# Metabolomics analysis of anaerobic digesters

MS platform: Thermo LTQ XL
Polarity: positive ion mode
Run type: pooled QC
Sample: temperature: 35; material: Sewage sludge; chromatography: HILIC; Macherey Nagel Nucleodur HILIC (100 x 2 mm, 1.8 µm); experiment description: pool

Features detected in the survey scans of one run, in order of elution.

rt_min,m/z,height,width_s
7.68,232.191,9.5e3,7
7.69,298.186,7.5e4,26
7.71,361.731,5.4e4,17
7.71,359.202,1.6e4,16
7.72,359.208,2.4e4,26
7.72,204.141,1.7e4,11
7.72,359.263,1.7e4,11
7.72,266.157,1.2e4,4
7.72,329.149,1.2e4,8
7.74,681.518,2.0e5,11
7.74,698.987,9.6e4,10
7.74,679.487,3.0e4,9
7.74,653.415,1.9e4,13
7.75,340.259,3.0e5,9
7.75,359.217,3.7e4,12
7.75,286.107,3.3e4,31
7.75,359.725,3.1e4,19
7.75,359.212,2.8e4,15
7.75,359.134,1.5e4,17
7.75,350.224,1.2e4,6
7.75,164.079,1.1e4,11
7.77,668.405,2.1e4,8
7.77,359.257,1.5e4,11
7.77,359.197,1.3e4,8
7.77,378.238,1.1e4,26
7.77,391.284,1.1e4,18
7.78,737.565,1.6e5,34
7.78,698.485,1.5e5,9
7.78,652.411,5.6e4,25
7.78,754.437,4.2e4,6
7.78,624.380,3.4e4,14
7.78,358.270,3.0e4,11
7.78,673.341,1.9e4,22
7.78,279.159,1.8e4,40
7.78,358.726,1.8e4,13
7.78,699.991,1.7e4,8
7.78,408.204,1.7e4,10
7.78,286.125,1.5e4,23
7.78,390.358,1.5e4,6
7.78,320.119,1.3e4,6
7.80,682.520,4.7e4,8
7.80,359.741,3.6e4,17
7.80,286.119,3.6e4,13
7.80,265.154,3.1e4,9
7.80,325.072,2.0e4,6
7.80,322.695,1.2e4,9
7.80,194.742,1.1e4,44
7.81,361.229,1.5e5,18
7.81,268.097,4.1e4,13
7.81,289.113,1.9e4,12
7.82,704.502,1.7e4,13
7.82,262.201,1.5e4,36
7.82,756.435,1.5e4,17
7.82,359.330,1.3e4,18
7.84,753.436,8.7e4,11
7.84,359.243,6.9e4,30
7.84,360.229,2.8e4,24
7.84,780.456,1.3e4,11
7.85,379.750,2.0e4,5
7.85,250.180,1.9e4,6
7.85,378.321,1.6e4,8
7.85,286.098,1.2e4,8
7.87,571.219,1.1e4,24
7.88,318.181,1.6e4,19
7.88,362.232,1.4e4,7
7.90,501.784,3.3e4,15
7.90,269.100,1.9e4,6
7.90,717.368,1.8e4,9
7.90,343.295,8.7e3,6
7.91,326.066,2.4e4,21
7.91,289.097,2.0e4,9
7.93,696.437,4.4e4,11
7.94,324.061,1.0e4,18
7.96,165.109,2.9e5,10
7.96,668.407,1.5e4,17
7.97,60.044,2.5e5,10
7.97,286.120,4.6e4,10
7.97,155.154,2.9e4,16
7.97,178.125,2.8e4,17
7.97,337.212,1.5e4,5
7.97,650.396,1.1e4,12
7.97,302.305,8.5e3,17
7.99,246.206,1.8e5,23
7.99,161.107,6.9e4,5
7.99,122.096,4.3e4,4
7.99,114.091,1.9e4,22
7.99,359.727,1.9e4,8
7.99,458.347,1.4e4,13
7.99,199.038,1.4e4,13
7.99,482.405,9.2e3,11
7.99,336.191,8.7e3,4
8.00,367.230,4.1e4,7
8.00,144.080,3.8e4,5
8.00,609.176,2.9e4,25
8.00,133.068,9.7e3,6
8.00,225.134,9.7e3,25
8.00,164.092,9.4e3,6
8.00,111.091,9.2e3,16
8.02,379.249,3.0e4,19
8.02,325.073,2.7e4,19
8.02,740.464,2.3e4,6
8.02,389.713,1.8e4,6
8.02,178.133,1.4e4,5
8.02,784.490,1.3e4,4
8.03,122.096,1.4e4,4
8.03,286.128,1.3e4,6
8.03,370.179,1.2e4,8
8.05,192.141,5.8e4,23
8.05,344.254,3.8e4,19
8.05,288.119,1.8e4,4
8.05,454.345,1.7e4,5
8.05,761.394,1.4e4,16
8.06,370.735,1.6e4,12
8.06,247.144,1.3e4,11
8.09,60.044,3.1e5,7
8.09,401.763,3.0e4,9
8.09,740.465,1.6e4,9
8.09,146.980,1.2e4,9
8.11,411.726,1.7e4,17
8.11,289.110,1.4e4,13
8.11,392.748,1.2e4,16
8.11,593.201,1.1e4,14
8.11,336.191,1.0e4,10
8.12,387.246,1.5e4,21
8.13,326.066,2.5e4,19
8.13,164.100,2.4e4,8
8.13,118.086,2.3e4,7
8.13,150.094,1.8e4,26
8.13,232.190,1.6e4,13
8.15,295.165,3.6e4,23
8.15,433.739,1.9e4,18
8.15,146.099,1.8e4,39
8.15,124.087,1.3e4,37
8.15,264.145,8.8e3,10
8.15,610.178,8.6e3,8
8.16,401.262,5.2e4,12
8.16,784.487,1.2e4,7
8.18,712.432,1.4e4,18
8.18,164.125,1.1e4,15
8.18,164.095,1.1e4,11
8.19,530.292,2.1e4,17
8.21,325.072,2.5e4,6
8.21,236.945,8.4e3,12
8.22,366.202,1.6e4,23
8.22,500.379,1.3e4,6
8.24,267.133,1.6e4,11
8.24,474.312,1.3e4,9
8.25,453.343,2.0e5,11
8.25,192.141,5.2e4,7
8.25,286.107,3.8e4,16
8.25,304.248,1.3e4,6
8.25,400.253,1.1e4,8
8.27,263.142,5.2e4,20
8.27,180.138,3.9e4,5
8.27,267.170,1.8e4,6
8.27,409.760,1.4e4,7
8.27,442.328,1.3e4,13
8.27,402.313,1.0e4,8
8.28,60.044,3.0e5,19
8.28,74.096,2.6e5,35
8.28,423.275,5.7e4,15
8.28,146.094,2.9e4,4
8.28,164.097,1.5e4,24
8.28,164.124,1.0e4,19
8.30,235.074,5.4e4,33
8.30,253.085,2.1e4,26
8.30,109.075,1.9e4,9
8.31,138.091,6.6e4,5
8.31,164.103,3.7e4,19
8.31,454.346,2.9e4,10
8.31,409.259,2.4e4,25
8.31,167.110,1.5e4,36
8.31,77.004,1.3e4,5
8.31,423.197,1.0e4,5
8.31,269.098,1.0e4,11
8.33,118.086,3.7e4,12
8.33,330.264,1.4e4,8
8.33,424.327,1.3e4,5
8.33,164.127,1.0e4,9
8.33,111.091,9.5e3,12
8.34,473.821,1.5e4,15
8.34,164.092,9.0e3,6
8.36,350.068,3.2e4,19
8.36,316.223,2.1e4,13
8.36,679.511,1.5e4,11
8.36,247.209,1.2e4,15
8.36,415.291,1.1e4,35
8.36,100.111,1.0e4,15
8.36,306.264,1.0e4,15
8.36,434.791,1.0e4,5
8.36,243.287,8.4e3,47
8.37,445.288,5.8e4,16
8.37,166.114,2.1e4,40
8.37,286.099,1.6e4,7
8.39,88.075,1.4e5,16
8.39,202.180,5.6e4,11
8.39,177.102,1.1e4,8
8.40,333.042,1.5e5,18
8.40,330.239,2.7e4,11
8.40,164.171,2.1e4,59
8.40,455.752,2.1e4,5
8.40,446.339,1.8e4,4
8.40,370.998,1.6e4,14
8.40,360.236,1.1e4,12
8.40,281.149,9.7e3,12
8.40,274.237,8.6e3,7
8.42,249.126,1.8e4,9
8.42,335.038,1.4e4,12
8.42,183.047,1.4e4,8
8.42,446.291,1.1e4,12
8.43,118.086,4.7e4,45
8.43,237.123,3.8e4,8
8.43,449.216,2.7e4,30
8.43,467.802,2.1e4,13
8.43,346.233,1.7e4,26
8.43,376.321,1.4e4,11
8.45,192.141,7.4e4,15
8.45,268.103,4.9e4,47
8.45,431.272,2.8e4,21
8.45,207.159,1.9e4,13
8.45,334.045,1.6e4,11
8.45,468.352,1.5e4,10
8.45,107.055,1.1e4,14
8.45,478.818,1.1e4,12
8.45,466.292,9.3e3,15
8.46,99.091,1.2e4,52
8.48,165.106,2.3e4,35
8.49,101.071,2.6e5,14
8.49,467.300,5.7e4,10
8.49,453.285,2.6e4,18
8.49,166.112,1.9e4,34
8.49,477.765,1.8e4,20
8.49,409.761,1.7e4,6
8.49,490.365,1.2e4,6
8.51,516.277,1.8e4,7
8.51,384.082,1.8e4,27
8.51,463.749,1.0e4,16
8.51,350.207,9.8e3,13
8.52,489.313,5.5e4,15
8.52,499.778,1.7e4,16
8.52,585.399,1.2e4,5
8.52,522.293,1.2e4,20
8.52,444.280,8.5e3,12
8.52,556.385,8.3e3,6
8.54,205.097,4.2e4,11
8.55,326.068,2.4e4,28
8.55,164.122,1.5e4,25
8.55,144.982,1.3e4,24
8.57,164.104,3.6e4,29
8.57,330.264,1.6e4,7
8.57,401.275,1.2e4,28
8.57,164.126,1.0e4,13
8.57,522.843,9.7e3,9
8.58,74.096,3.3e5,6
8.58,79.989,2.7e5,25
8.58,286.106,4.5e4,22
8.58,286.104,2.6e4,4
8.58,332.218,2.5e4,31
8.58,286.127,1.9e4,34
8.58,165.115,1.6e4,23
8.58,214.083,1.0e4,13
8.60,325.073,3.2e4,19
8.60,489.815,2.4e4,16
8.60,120.080,2.1e4,11
8.60,146.099,1.9e4,18
8.60,281.149,1.2e4,17
8.60,188.070,1.0e4,14
8.60,593.201,9.3e3,11
8.60,324.061,9.1e3,23
8.60,164.090,8.2e3,8
8.61,146.093,2.7e4,7
8.61,164.079,1.8e4,19
8.61,512.378,1.2e4,8
8.61,164.129,9.7e3,5
8.63,126.127,8.9e3,12
8.64,511.828,2.1e4,16
8.64,359.735,1.1e4,7
8.64,406.202,1.1e4,21
8.66,314.280,2.5e4,6
8.66,286.129,1.8e4,22
8.66,350.174,9.2e3,9
8.66,488.306,8.8e3,14
8.67,475.297,2.2e4,14
8.67,521.791,1.8e4,13
8.67,254.157,1.4e4,19
8.67,164.123,1.2e4,6
8.67,157.974,1.1e4,16
8.67,236.945,1.1e4,18
8.69,74.096,3.1e5,10
8.69,511.326,5.3e4,11
8.69,286.122,4.0e4,18
8.69,167.089,2.5e4,12
8.69,330.042,2.0e4,24
8.69,289.113,1.6e4,13
8.69,229.154,1.2e4,12
8.69,544.306,9.4e3,15
8.69,286.044,8.6e3,19
8.70,320.258,3.1e4,8
8.70,266.157,3.0e4,30
8.70,268.098,2.9e4,10
8.70,109.076,1.0e4,9
8.70,507.775,9.9e3,15
8.72,449.217,2.3e4,6
8.72,336.191,1.3e4,13
8.73,60.044,3.0e5,12
8.73,286.099,1.8e4,20
8.73,267.172,1.1e4,9
8.74,99.091,1.0e4,13
8.76,118.086,2.5e4,8
8.76,348.289,1.8e4,13
8.76,286.183,8.8e3,18
8.77,533.340,3.7e4,14
8.79,164.106,7.1e4,13
8.79,316.223,4.0e4,13
8.79,286.106,3.8e4,14
8.79,543.804,1.4e4,22
8.79,60.057,1.3e4,7
8.79,223.107,9.8e3,10
8.79,153.090,9.2e3,13
8.80,126.021,3.3e4,19
8.80,114.091,1.3e4,12
8.80,475.800,1.0e4,26
8.82,497.311,3.1e4,13
8.82,158.153,1.4e4,14
8.82,123.094,1.0e4,7
8.82,253.118,8.7e3,19
8.83,288.117,2.9e4,30
8.83,519.324,2.4e4,18
8.85,86.096,5.6e4,7
8.85,555.353,3.7e4,8
8.85,565.817,1.7e4,12
8.85,130.097,1.7e4,10
8.85,577.868,1.6e4,16
8.85,165.050,1.1e4,24
8.86,499.383,1.5e4,5
8.86,303.031,1.0e4,21
8.86,387.260,8.9e3,13
8.86,286.134,8.4e3,6
8.88,153.032,1.6e4,17
8.88,81.988,1.4e4,6
8.88,519.825,1.3e4,16
8.89,86.096,9.0e4,14
8.89,391.284,1.1e4,28
8.89,195.918,8.5e3,9
8.91,79.989,3.1e5,10
8.91,318.202,1.7e4,24
8.91,269.102,1.3e4,11
8.91,228.081,9.3e3,13
8.91,286.136,8.6e3,10
8.92,60.044,2.6e5,7
8.92,577.365,2.5e4,14
8.92,551.801,9.6e3,5
8.92,157.974,8.5e3,18
8.94,398.002,9.5e3,12
8.95,74.096,3.1e5,17
8.95,217.154,6.1e4,12
8.95,373.244,1.8e4,18
8.95,184.045,1.1e4,35
8.97,64.015,8.0e4,11
8.97,199.038,3.0e4,11
8.97,164.116,2.6e4,10
8.97,609.844,1.4e4,21
8.97,146.095,1.3e4,14
8.97,621.894,1.3e4,14
8.97,346.163,1.2e4,43
8.97,253.118,1.1e4,13
8.97,187.036,1.1e4,12
8.97,143.048,9.9e3,21
8.97,578.370,8.2e3,8
8.98,237.123,2.3e4,7
8.98,286.101,1.9e4,12
8.98,541.337,1.6e4,19
8.98,587.830,1.5e4,16
8.98,270.093,1.1e4,16
9.00,268.098,4.8e4,7
9.01,599.379,3.4e4,13
9.01,114.091,2.3e4,11
9.01,563.349,1.9e4,11
9.03,60.055,2.6e4,9
9.03,132.103,1.2e4,8
9.03,120.966,1.1e4,14
9.03,180.978,1.0e4,8
9.03,150.094,1.0e4,34
9.03,204.015,9.4e3,5
9.06,140.001,1.8e5,54
9.06,64.015,8.4e4,6
9.06,599.880,1.9e4,20
9.06,112.895,9.6e3,4
9.07,325.072,4.9e4,19
9.07,139.050,1.1e4,13
9.10,233.149,9.3e4,12
9.10,268.096,3.2e4,12
9.10,326.067,2.8e4,34
9.10,324.062,1.1e4,12
9.10,130.491,9.7e3,29
9.12,302.207,3.7e4,21
9.12,621.392,2.0e4,18
9.12,286.132,1.1e4,8
9.12,158.985,8.4e3,6
9.13,288.191,1.6e4,15
